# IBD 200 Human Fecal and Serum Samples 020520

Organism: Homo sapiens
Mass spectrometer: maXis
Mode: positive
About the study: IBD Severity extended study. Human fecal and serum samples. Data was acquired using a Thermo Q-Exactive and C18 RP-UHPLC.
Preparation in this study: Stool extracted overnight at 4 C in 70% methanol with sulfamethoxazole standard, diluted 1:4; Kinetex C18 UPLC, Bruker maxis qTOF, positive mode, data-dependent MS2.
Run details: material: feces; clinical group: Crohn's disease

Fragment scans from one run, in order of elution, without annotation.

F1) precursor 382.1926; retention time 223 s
>50%: 120.0806. 10-50%: 176.1042 195.0600 221.1327 375.1958.

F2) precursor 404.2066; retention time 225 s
>50%: 404.2016. <10%: 83.0461 87.0423 89.0578 99.0412 115.0516 129.0525 151.0932 164.0762 166.0915 219.1201 261.1315 303.1482 305.1581 347.1594 349.1368 349.1818 379.6901 380.1803 391.1948 401.6966 402.1977 402.6980.

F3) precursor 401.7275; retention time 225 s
>50%: 73.0271 86.0962 89.0583 99.0435 114.0566 115.9589 133.0832 144.1238 155.0674 179.1201 241.1324 241.1547 282.1220 287.1389 303.1355 341.2371 347.1691 349.1781 375.1950 379.1849 391.1958 399.1989.

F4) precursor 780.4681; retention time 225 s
>50%: 133.0835. 10-50%: 87.0415 89.0593 111.0451 177.1124 199.0959 219.1233 261.1340 287.1469 305.1598 562.1384 763.4346 764.4466 780.4574.

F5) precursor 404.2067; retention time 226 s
>50%: 404.2009. <10%: 70.0669 87.0440 89.0611 120.0808 133.0921 173.1280 201.1177 234.0587 247.1216 305.1541 401.6923.

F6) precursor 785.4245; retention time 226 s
>50%: 181.0222 622.0333.

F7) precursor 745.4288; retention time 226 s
>50%: 745.4197. 10-50%: 742.3899. <10%: 410.2403 741.3831 743.3975.

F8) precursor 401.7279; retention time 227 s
>50%: 86.0960 89.0640 261.1331 325.1094 375.2058 393.2080.

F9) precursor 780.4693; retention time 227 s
>50%: 89.0597 133.0839 173.0788 177.1118 329.1529 359.2273 398.2115 401.1852 660.3325 763.4316.

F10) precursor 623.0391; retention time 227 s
>50%: 540.0057 623.0298. 10-50%: 331.9533 393.9685 455.9875 475.9943 477.9897 541.0069 558.0139. <10%: 269.9358 289.9435 351.9586 373.9628 413.9726 415.9724 457.9841 559.0196.

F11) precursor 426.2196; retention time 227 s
>50%: 69.0330 99.0435 155.0770 401.6917 423.2075 423.7051. 10-50%: 111.0423 173.0826 175.0908 327.1408 365.3815 424.2346.

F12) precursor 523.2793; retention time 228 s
>50%: 523.2716. 10-50%: 520.2604 521.2783. <10%: 227.1013 273.1372 291.0949 370.1821.

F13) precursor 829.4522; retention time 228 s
>50%: 829.4404. <10%: 89.0599 133.0876 209.0761 558.9175.

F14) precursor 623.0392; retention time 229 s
>50%: 540.0062 623.0318. 10-50%: 393.9707 415.9723 455.9882 475.9957 477.9901 541.0104 558.0171. <10%: 289.9464 331.9539 351.9609 413.9756.

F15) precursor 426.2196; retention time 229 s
>50%: 426.2141. <10%: 69.0352 89.0621 133.0875 177.1107 303.1378 305.1584 393.2080 401.7229 423.2119 423.7087.

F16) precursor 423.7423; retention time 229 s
>50%: 120.0788 133.0841 287.1442 338.1021 349.1932. 10-50%: 83.0484 238.1142 331.1802.

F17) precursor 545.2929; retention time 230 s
>50%: 545.2852. 10-50%: 542.2767 542.7812. <10%: 111.0446 155.0701 177.1099 229.1503 283.1761 287.1499 299.1752 300.1567 335.1636 349.1736 354.9686 373.1835 543.2752.

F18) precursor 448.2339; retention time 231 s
>50%: 448.2275. <10%: 99.0451 111.0431 177.1084 260.1160 261.1271 305.1604 332.1857 347.1677 376.6565 391.1950 393.2191 394.2259 419.2312 435.2174 439.5113 445.2190 445.7230 446.7246.

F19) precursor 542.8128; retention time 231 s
>50%: 89.0592 133.0860. 10-50%: 111.0452 175.0958 215.1353 227.1756 243.1359 251.1013 540.1882.

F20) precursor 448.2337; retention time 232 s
>50%: 445.2174. 10-50%: 86.0955 87.0413 89.0602 99.0460 111.0435 134.0882 144.0765 159.0927 173.0455 195.0609 260.1024 331.1772 343.1567 391.1905 437.2327 445.7210 446.2143.

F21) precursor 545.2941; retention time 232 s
>50%: 545.2860. 10-50%: 133.0865 177.1122 542.2841. <10%: 89.0590 111.0423 155.0683 195.1220 217.1036 239.1448 269.1394 287.1499 504.0389 543.2793.

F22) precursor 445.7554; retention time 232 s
>50%: 86.0965 89.0574 99.0431 133.0855 245.1870 391.1929. 10-50%: 87.0434 159.0886 166.0894 213.1654 231.1696 294.9494 419.2113.

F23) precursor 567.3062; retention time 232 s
>50%: 567.2978. 10-50%: 133.0857. <10%: 89.0606 117.0770 177.1135 217.1026 227.1780 243.1229 267.1176 285.1306 305.1636 331.1800 339.1656 393.2149 463.2399 564.2944 564.7933 565.2857.

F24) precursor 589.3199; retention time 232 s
>50%: 589.3140. 10-50%: 586.3071. <10%: 89.0588 133.0898 170.0956 254.1543 261.1322 305.1943 404.1685 496.0263 586.0612 586.8094 587.3167.

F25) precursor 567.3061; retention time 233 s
>50%: 567.2995. 10-50%: 564.2921. <10%: 89.0596 101.0739 133.0866 153.0203 173.0750 175.0961 177.1145 183.1092 195.1187 199.0586 199.0975 229.1553 256.1619 303.1746 309.1822 325.1072 327.2070 331.1806 349.1814 361.1979 371.2267 393.2116 437.2281 514.9456 520.2657 564.7975 565.2972.

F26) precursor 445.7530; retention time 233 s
>50%: 89.0601 133.0861 185.1647. 10-50%: 87.0445 99.0434 100.0560 122.0662 125.0611 166.0927 177.1118 201.1183 303.1445 409.1230 423.2028.

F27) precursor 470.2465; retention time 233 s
>50%: 470.2409. <10%: 83.0531 86.0957 133.0851 201.1241 228.1375 231.1090 375.2043 375.7890 391.2006 393.1988 418.8403 446.7089 467.2317 467.7395.

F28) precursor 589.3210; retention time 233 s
>50%: 133.0854 586.3017 586.8052. 10-50%: 87.0440 89.0592 134.0870 177.1137 195.1246 217.1044 243.1216 247.1175 331.1721 339.9545 449.3845 481.2595 522.0729 587.3029.

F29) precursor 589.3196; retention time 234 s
>50%: 589.3112. 10-50%: 586.3036. <10%: 87.0433 89.0594 120.0803 133.0866 177.1110 195.1230 215.1053 217.1044 219.1234 219.1485 243.1355 245.1333 261.1275 263.1475 285.1634 287.1484 305.1570 327.2010 362.1715 393.2065 437.2392 461.2431 481.2676 558.0391 564.2836 569.3130 573.3575 586.3793 586.8063 587.3065 587.7919.

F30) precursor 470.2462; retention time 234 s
>50%: 470.2409. <10%: 86.0946 89.0593 171.0934 210.0928 387.0013 419.2177 435.2136 467.2369 467.7253 468.2422.

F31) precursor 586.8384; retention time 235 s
>50%: 89.0596 133.0853 177.1132. 10-50%: 113.0609 134.0895 239.1436 243.1241 261.1281 305.1592 331.1740 393.2054 437.2377 470.0291 481.2576 521.2469 534.4860.

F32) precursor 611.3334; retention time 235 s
>50%: 89.0589 133.0853. 10-50%: 111.0426 177.1100 287.1453 303.1280 375.2018 393.2051 482.2570 593.3658 608.3094 608.8267 609.3104.

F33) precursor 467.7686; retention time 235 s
>50%: 111.0466 120.0791 133.0851 166.0872 177.1151 201.1238 223.0921 252.1327 364.1929 407.1513 453.2109.

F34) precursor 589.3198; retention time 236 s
>50%: 589.3122. 10-50%: 133.0852 586.3040. <10%: 87.0434 89.0601 90.0615 95.0498 113.0596 120.0844 177.1152 180.0986 181.0921 199.0947 201.1131 215.1033 217.1059 219.1460 221.1038 239.1160 239.1458 243.1215 283.1696 287.1526 305.1681 327.1980 331.1766 346.1937 349.1834 362.1710 393.2078 419.2163 433.2483 437.2360 586.0408 586.8022 587.3002.

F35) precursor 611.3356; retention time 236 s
>50%: 608.3184 608.8179. 10-50%: 89.0594 133.0862 155.0705 177.1131 239.1485 244.1203 261.1302 331.1767 349.1833 419.2211 437.2345 609.3188 609.8204. <10%: 87.0415 174.0891 175.0913 222.1383 308.1284 371.2310 477.2338 489.0903 586.8077 589.3205.

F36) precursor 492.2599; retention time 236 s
>50%: 492.2534. <10%: 89.0588 99.0439 111.0445 131.0713 166.0861 177.1091 229.1527 307.1625 435.2249 489.2455 489.7489.

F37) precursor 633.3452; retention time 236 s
>50%: 633.3373. 10-50%: 89.0596 630.3315. <10%: 99.0405 133.0834 177.1135 305.1576 437.2243 463.2537 481.2652 511.1635 630.8454.

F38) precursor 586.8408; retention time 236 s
>50%: 89.0603 133.0844. 10-50%: 87.0434 113.0572 137.0570 155.0685 175.0968 177.1106 195.1229 199.0954 215.1349 232.1281 239.1504 243.1214 283.1672 287.1495 327.1939 331.1740 349.1869 375.1960. <10%: 99.0431 157.0766 225.1071 240.1504 272.1711 288.1526 304.1705 323.1678 359.2366 382.7239 437.2432.

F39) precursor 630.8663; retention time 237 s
>50%: 89.0601 133.0836 177.1145. 10-50%: 90.0645 116.0728 164.0771 173.0755 195.1216 283.1741 287.1544 371.2310 375.1961 415.2510 437.2307 447.4857 588.6093 609.3229.

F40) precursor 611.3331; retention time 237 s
>50%: 611.3253. 10-50%: 608.3145. <10%: 87.0440 89.0592 90.0642 133.0873 134.0893 137.0577 152.0986 175.0950 177.1120 199.0964 217.1042 239.1151 239.1450 243.1158 261.1317 279.1737 287.1526 305.1566 327.1974 331.1663 349.1812 393.2086 437.2378 441.2382 454.3024 463.2416 481.2717 565.2762 600.3379 600.8424 601.3026 608.8218 609.3189 609.8142.
